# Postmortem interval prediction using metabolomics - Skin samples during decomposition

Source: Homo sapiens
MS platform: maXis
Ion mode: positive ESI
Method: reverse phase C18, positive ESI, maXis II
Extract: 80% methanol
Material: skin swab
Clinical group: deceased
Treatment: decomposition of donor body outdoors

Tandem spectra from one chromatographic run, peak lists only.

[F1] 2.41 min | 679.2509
• 337.042/64
• 337.104/420
• 338.114/97
• 365.135/999
• 366.134/148
• 367.141/75
• 374.230/21
• 420.200/22

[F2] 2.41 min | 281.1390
• 101.098/60
• 121.065/91
• 132.105/59
• 154.055/67
• 159.081/60
• 163.074/85
• 171.138/64
• 173.103/64
• 181.798/80
• 187.103/61
• 229.078/71
• 235.109/86
• 237.126/120
• 243.050/88
• 260.202/74
• 265.087/78
• 265.116/102
• 265.149/97
• 265.260/70
• 277.038/69
• 279.126/76
• 281.136/999

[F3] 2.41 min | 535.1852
• 147.114/197
• 195.063/216
• 209.074/301
• 223.010/216
• 223.969/289
• 233.117/209
• 241.026/235
• 241.146/219
• 242.036/349
• 252.082/212
• 261.053/257
• 271.169/209
• 275.133/250
• 283.155/203
• 323.140/568
• 337.103/999
• 349.135/276
• 351.092/200
• 365.130/384
• 371.085/742
• 402.148/254
• 474.039/216

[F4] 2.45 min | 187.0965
• 90.050/135
• 105.032/111
• 121.068/92
• 123.079/510
• 125.097/46
• 128.035/105
• 130.124/140
• 141.086/66
• 151.061/83
• 153.090/157
• 159.090/127
• 160.115/78
• 169.083/259
• 170.090/54
• 170.112/66
• 171.103/109
• 181.047/46
• 187.099/999

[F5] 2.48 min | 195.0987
• 91.049/51
• 105.036/83
• 120.065/19
• 121.066/81
• 125.061/48
• 135.042/18
• 137.059/54
• 148.074/39
• 159.067/51
• 177.091/76
• 178.123/59
• 180.909/61
• 185.012/72
• 195.097/999

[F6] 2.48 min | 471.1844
• 101.061/125
• 130.054/95
• 158.080/98
• 165.090/101
• 187.169/105
• 232.104/152
• 233.082/169
• 234.084/149
• 243.080/169
• 246.124/174
• 254.092/139
• 256.135/101
• 261.105/660
• 261.138/94
• 282.103/103
• 283.149/290
• 301.073/99
• 315.093/111
• 446.117/99
• 453.238/99
• 469.238/103
• 471.189/999

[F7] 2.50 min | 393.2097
• 129.096/59
• 130.090/71
• 163.073/79
• 169.136/62
• 179.074/91
• 186.095/53
• 199.076/100
• 201.107/55
• 206.052/61
• 209.065/61
• 211.062/68
• 233.026/81
• 233.074/79
• 234.040/58
• 246.093/53
• 284.219/52
• 328.188/63
• 345.190/53
• 375.145/56
• 377.318/55
• 391.222/57
• 393.204/999

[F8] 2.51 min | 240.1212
• 99.046/721
• 105.033/272
• 109.093/196
• 113.100/201
• 114.060/169
• 123.042/163
• 126.059/185
• 163.020/147
• 163.074/659
• 164.117/147
• 165.081/185
• 174.991/136
• 175.110/163
• 178.125/163
• 181.135/174
• 199.098/161
• 203.099/196
• 217.037/212
• 223.058/147
• 223.136/346
• 238.157/158
• 240.118/999

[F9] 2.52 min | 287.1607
• 85.037/44
• 86.041/32
• 91.059/35
• 109.060/32
• 118.088/38
• 121.107/51
• 139.123/38
• 167.049/37
• 175.081/50
• 185.112/40
• 188.092/56
• 227.137/81
• 229.133/45
• 268.184/50
• 269.105/60
• 269.144/62
• 270.101/33
• 270.210/50
• 274.123/32
• 285.175/48
• 285.267/37
• 287.161/999

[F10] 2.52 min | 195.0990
• 99.045/121
• 109.071/154
• 120.085/214
• 130.058/104
• 139.038/97
• 148.076/484
• 149.072/141
• 166.076/78
• 176.068/74
• 177.151/82
• 179.064/63
• 195.097/999

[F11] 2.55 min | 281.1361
• 95.052/102
• 97.100/70
• 125.136/70
• 151.093/88
• 156.055/71
• 158.868/74
• 163.076/77
• 166.090/73
• 180.089/73
• 181.158/73
• 187.091/91
• 190.993/70
• 204.128/80
• 226.077/106
• 233.074/68
• 245.225/71
• 246.201/90
• 247.129/190
• 260.039/68
• 265.144/310
• 279.127/147
• 281.136/999

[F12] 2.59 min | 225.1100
• 99.044/38
• 123.076/76
• 140.082/54
• 140.112/24
• 143.078/23
• 147.084/36
• 149.058/45
• 153.025/32
• 161.063/41
• 164.073/34
• 165.096/29
• 175.089/35
• 175.142/40
• 180.073/37
• 180.136/50
• 195.065/48
• 201.035/34
• 205.080/54
• 206.119/52
• 207.104/106
• 217.958/23
• 225.109/999

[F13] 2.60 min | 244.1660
• 90.048/41
• 93.070/34
• 95.047/34
• 99.007/41
• 111.087/42
• 123.071/33
• 130.064/41
• 160.078/34
• 161.100/69
• 188.102/35
• 191.000/39
• 198.128/36
• 207.103/52
• 208.104/36
• 209.127/89
• 225.068/50
• 225.122/83
• 225.153/119
• 226.045/42
• 226.124/35
• 227.144/57
• 244.164/999

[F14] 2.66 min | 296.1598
• 109.078/70
• 114.071/62
• 129.065/65
• 163.151/84
• 171.085/73
• 177.109/80
• 197.076/130
• 210.130/71
• 222.143/90
• 227.154/95
• 231.052/104
• 257.246/98
• 261.118/80
• 262.147/72
• 277.138/91
• 277.155/94
• 278.143/376
• 279.140/66
• 280.162/85
• 286.115/63
• 294.171/129
• 296.158/999

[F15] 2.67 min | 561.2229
• 181.045/108
• 213.021/129
• 213.042/287
• 231.049/149
• 249.069/551
• 302.097/108
• 337.107/371
• 338.083/104
• 338.108/131
• 338.135/110
• 365.144/124
• 383.124/122
• 385.170/303
• 387.035/130
• 387.125/999
• 388.088/107
• 388.134/371
• 389.162/141
• 405.148/133
• 415.164/108
• 544.319/103
• 559.278/149

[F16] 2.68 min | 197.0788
• 91.050/32
• 91.120/18
• 99.044/44
• 105.034/27
• 117.062/30
• 133.074/35
• 133.102/52
• 135.079/45
• 145.103/17
• 151.055/37
• 151.119/32
• 154.119/27
• 163.093/29
• 171.162/20
• 172.059/27
• 178.051/41
• 179.016/26
• 179.089/32
• 187.033/15
• 194.907/22
• 197.078/999

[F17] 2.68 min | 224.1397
• 87.966/10
• 99.044/74
• 101.053/14
• 109.099/12
• 114.066/107
• 115.061/14
• 121.103/12
• 124.042/14
• 125.096/21
• 145.016/11
• 161.122/13
• 163.030/12
• 165.088/17
• 179.144/12
• 195.103/11
• 196.176/14
• 205.080/12
• 205.122/14
• 206.089/12
• 207.121/18
• 207.145/11
• 224.139/999

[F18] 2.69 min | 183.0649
• 95.043/378
• 95.074/409
• 97.064/464
• 97.107/362
• 101.065/378
• 108.038/425
• 109.098/330
• 123.043/323
• 137.098/676
• 140.958/323
• 148.086/433
• 155.030/299
• 155.067/999
• 164.029/283
• 164.076/346
• 165.087/716
• 166.117/378
• 166.152/386
• 167.113/433
• 177.983/378
• 180.030/425
• 181.121/386

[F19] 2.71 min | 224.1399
• 95.048/63
• 99.046/87
• 109.150/61
• 112.043/49
• 114.064/116
• 118.078/63
• 123.040/57
• 134.979/64
• 153.094/64
• 165.110/61
• 166.123/36
• 178.084/54
• 179.132/60
• 182.058/36
• 183.103/38
• 191.146/62
• 193.051/80
• 206.125/37
• 207.122/124
• 208.151/47
• 213.030/49
• 224.139/999

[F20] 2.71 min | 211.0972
• 83.051/90
• 99.069/66
• 105.010/111
• 105.033/585
• 113.053/44
• 135.033/42
• 148.983/70
• 149.006/51
• 149.057/999
• 149.093/107
• 150.040/55
• 150.065/63
• 151.053/91
• 156.169/68
• 157.073/75
• 164.101/51
• 166.130/76
• 182.120/64
• 193.058/44
• 193.112/123
• 194.080/66
• 194.128/80

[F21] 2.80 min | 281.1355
• 97.066/30
• 107.092/26
• 109.106/35
• 111.076/33
• 113.069/27
• 121.085/32
• 123.044/30
• 135.082/25
• 165.095/35
• 170.142/26
• 175.077/30
• 177.127/30
• 210.145/26
• 216.177/31
• 245.145/28
• 263.166/26
• 265.152/41
• 265.246/26
• 266.251/27
• 279.085/28
• 279.114/61
• 281.135/999

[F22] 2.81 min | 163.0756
• 101.987/185
• 103.058/200
• 105.030/459
• 123.014/134
• 130.058/203
• 147.048/167
• 163.073/999

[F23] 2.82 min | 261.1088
• 84.074/40
• 95.054/50
• 98.067/50
• 130.082/56
• 143.066/46
• 149.093/42
• 179.105/44
• 181.100/70
• 183.099/75
• 189.097/44
• 207.141/58
• 209.139/61
• 224.117/51
• 225.111/57
• 225.158/62
• 227.159/41
• 243.123/224
• 243.169/46
• 244.102/72
• 245.177/93
• 259.201/70
• 261.109/999

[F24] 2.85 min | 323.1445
• 86.092/67
• 89.064/78
• 114.067/93
• 123.086/69
• 150.062/59
• 165.114/77
• 177.088/66
• 215.149/77
• 217.071/68
• 237.146/60
• 239.152/109
• 251.116/70
• 263.135/69
• 265.254/138
• 281.090/78
• 303.184/81
• 305.133/127
• 321.093/90
• 321.133/108
• 321.160/85
• 321.185/122
• 323.148/999

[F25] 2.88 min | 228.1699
• 99.022/87
• 99.035/135
• 99.046/100
• 127.040/75
• 149.062/128
• 152.103/81
• 158.084/83
• 165.060/75
• 167.100/144
• 169.085/77
• 173.151/93
• 191.106/163
• 209.108/103
• 209.155/633
• 209.196/81
• 210.106/110
• 210.151/75
• 211.104/119
• 211.139/91
• 212.111/89
• 219.020/103
• 228.171/999

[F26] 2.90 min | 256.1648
• 113.085/111
• 114.069/594
• 117.098/152
• 121.104/102
• 141.070/109
• 163.076/266
• 165.047/120
• 168.087/105
• 176.106/105
• 184.105/124
• 193.037/155
• 193.083/135
• 209.113/242
• 215.130/107
• 219.210/148
• 220.173/150
• 221.112/141
• 237.134/118
• 237.207/154
• 237.230/109
• 239.157/174
• 256.167/999

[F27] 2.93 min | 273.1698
• 86.060/101
• 99.095/44
• 100.068/48
• 131.034/52
• 132.081/47
• 155.093/48
• 173.127/46
• 181.049/43
• 193.122/60
• 197.017/45
• 209.146/60
• 218.986/51
• 228.198/60
• 231.131/53
• 233.078/51
• 237.158/44
• 254.152/56
• 255.107/48
• 255.178/52
• 257.123/62
• 259.111/47
• 273.169/999

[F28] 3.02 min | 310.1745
• 127.116/137
• 138.053/153
• 151.102/137
• 154.130/142
• 169.080/133
• 183.101/160
• 189.127/186
• 209.127/121
• 210.113/110
• 220.109/112
• 221.122/133
• 223.134/130
• 228.138/117
• 253.071/114
• 263.128/114
• 267.137/115
• 275.095/124
• 292.161/488
• 293.118/151
• 293.192/209
• 294.178/144
• 310.174/999

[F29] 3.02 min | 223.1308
• 93.070/76
• 101.053/59
• 105.030/74
• 107.043/57
• 118.071/59
• 136.078/87
• 137.063/44
• 137.098/68
• 163.133/154
• 166.074/70
• 179.115/78
• 182.088/67
• 183.079/63
• 183.139/37
• 188.105/98
• 189.140/76
• 203.069/72
• 204.108/31
• 205.085/59
• 206.144/65
• 207.138/59
• 223.129/999

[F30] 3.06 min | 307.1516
• 88.043/27
• 153.039/43
• 158.109/24
• 184.161/27
• 193.172/28
• 199.113/28
• 199.152/35
• 207.140/32
• 229.162/29
• 247.076/29
• 247.093/36
• 265.126/51
• 272.088/27
• 288.059/30
• 288.122/26
• 288.175/26
• 288.206/40
• 296.060/27
• 305.117/29
• 305.156/34
• 305.200/53
• 307.152/999
